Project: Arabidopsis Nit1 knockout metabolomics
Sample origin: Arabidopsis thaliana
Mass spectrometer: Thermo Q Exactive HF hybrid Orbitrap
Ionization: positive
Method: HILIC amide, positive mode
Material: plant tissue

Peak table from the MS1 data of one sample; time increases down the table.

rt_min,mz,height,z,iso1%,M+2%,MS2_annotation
9.96,129.1388,6.7e7,-,-,-,C7H17N2+
9.96,72.0809,1.0e7,1,5,-,
9.96,100.0758,7.5e6,-,-,-,
9.97,151.0354,9.8e7,-,-,-,
9.98,146.1653,1.0e9,1,7,-,spermidine; C7H19N3 [M+H]+
9.98,112.1122,2.3e7,1,7,-,C7H14N+
9.98,147.1628,1.1e7,1,9,-,
10.01,304.1508,7.3e6,1,12,-,
10.03,112.1124,8.5e6,-,-,-,C7H14N+
10.04,100.0759,8.1e6,-,-,-,
10.09,88.0759,5.6e6,1,5,-,
10.11,88.0759,5.5e6,-,-,-,
10.13,112.1123,1.1e7,1,9,-,C7H14N+
10.14,146.1653,5.6e8,1,0,-,C7H20N3+
10.14,147.1686,4.2e7,1,3,-,
10.14,129.1388,3.3e7,1,8,-,C7H17N2+
10.14,79.0180,7.1e6,-,-,-,
10.14,72.0809,6.7e6,1,4,-,
10.14,147.1627,5.7e6,1,8,-,
10.14,111.0393,1.1e7,-,-,-,
10.15,185.0237,1.3e7,1,7,-,
10.15,208.0397,5.8e6,-,-,-,
10.15,203.2235,1.5e7,1,11,-,Spermine; C10H26N4 [M+H]+
10.15,329.9289,7.6e6,-,-,-,
10.15,129.9792,6.3e6,-,-,-,
10.16,255.9446,1.1e8,-,-,-,
10.16,273.9552,4.6e7,1,5,2,
10.16,385.9027,3.6e7,1,8,3,
10.16,296.9713,3.5e7,1,8,1,
10.16,90.5260,2.3e7,-,-,-,
10.16,344.8761,2.1e7,1,6,-,
10.16,474.8341,1.5e7,1,9,3,
10.16,168.0164,1.0e7,1,9,-,
10.16,403.9133,9.7e6,1,8,-,
10.16,515.8608,6.9e6,1,13,9,
10.16,426.9294,6.1e6,1,13,-,
10.16,492.8448,5.6e6,1,9,-,
10.17,214.9179,8.5e7,1,4,-,
10.17,232.9286,4.1e7,1,3,1,
10.17,362.8867,1.7e7,1,6,2,
10.17,250.9391,7.0e6,-,-,-,
10.17,72.0809,6.0e6,-,-,-,
10.18,84.9599,1.3e8,1,1,1,
10.18,99.5313,2.0e7,-,-,-,
10.18,79.0180,1.6e7,-,-,-,
10.18,88.0233,7.3e6,-,-,-,
10.18,70.0128,6.2e6,-,-,-,
10.18,256.9480,5.4e6,-,-,-,
10.19,125.9864,2.9e8,1,3,-,
10.19,167.0131,1.8e8,-,-,-,
10.19,143.9971,4.9e7,-,-,-,
10.19,102.0340,1.5e7,-,-,-,
10.19,111.0393,1.3e7,-,-,-,
10.19,97.9915,6.1e6,-,-,-,
10.19,218.9751,6.8e6,-,-,-,
10.23,84.9599,9.6e7,-,-,-,
10.24,308.2185,1.7e7,1,15,-,C13H30N3O5+
10.34,167.0130,5.4e7,-,-,-,
10.34,84.9599,3.5e7,-,-,-,
10.42,203.2234,6.0e6,-,-,-,Spermine; C10H26N4 [M+H]+
10.45,146.0638,1.5e7,-,-,-,C6H12NOS+
10.45,88.0759,5.6e6,-,-,-,
10.47,146.0637,1.4e7,-,-,-,C6H12NOS+
10.47,84.9598,1.3e7,-,-,-,
10.51,146.1653,1.0e8,-,-,-,
10.54,167.0130,1.4e7,-,-,-,
10.59,125.9864,1.7e7,-,-,-,
10.59,146.0637,1.6e7,-,-,-,C6H12NOS+
10.59,167.0131,9.7e6,-,-,-,
10.59,84.9598,7.9e6,-,-,-,
10.59,88.0758,5.6e6,-,-,-,
10.60,146.1653,9.0e7,-,-,-,spermidine; C7H19N3 [M+H]+
10.65,146.0637,1.4e7,-,-,-,C6H12NOS+
10.66,146.1653,8.2e7,-,-,-,spermidine; C7H19N3 [M+H]+
10.66,88.0759,5.8e6,-,-,-,
10.74,88.0759,5.5e6,-,-,-,
10.78,146.0637,1.5e7,-,-,-,C6H12NOS+
10.82,88.0758,5.7e6,-,-,-,
10.86,88.0759,5.8e6,-,-,-,
10.91,88.0758,5.8e6,-,-,-,
10.93,146.1653,4.0e7,-,-,-,spermidine; C7H19N3 [M+H]+
10.93,146.0636,1.6e7,-,-,-,C6H12NOS+
10.97,146.1654,3.3e7,1,0,-,spermidine; C7H19N3 [M+H]+
11.02,88.0759,6.0e6,-,-,-,
11.08,214.0899,1.3e8,1,11,5,
11.08,231.1166,1.4e7,1,11,-,
11.08,100.0759,7.9e6,-,-,-,
11.08,158.0272,6.3e6,-,-,-,
11.13,146.1654,2.1e7,-,-,-,spermidine; C7H19N3 [M+H]+
11.13,88.0759,5.7e6,-,-,-,
11.19,88.0759,5.8e6,-,-,-,
11.32,88.0759,6.4e6,-,-,-,
11.41,146.1653,1.3e7,-,-,-,
11.51,146.0636,1.9e7,-,-,-,C6H12NOS+
11.51,146.1653,1.6e7,-,-,-,
11.51,88.0758,6.6e6,-,-,-,
11.55,146.1653,1.2e7,-,-,-,
11.59,88.0758,7.1e6,-,-,-,
11.74,146.1653,7.7e6,-,-,-,
11.74,88.0758,6.6e6,-,-,-,
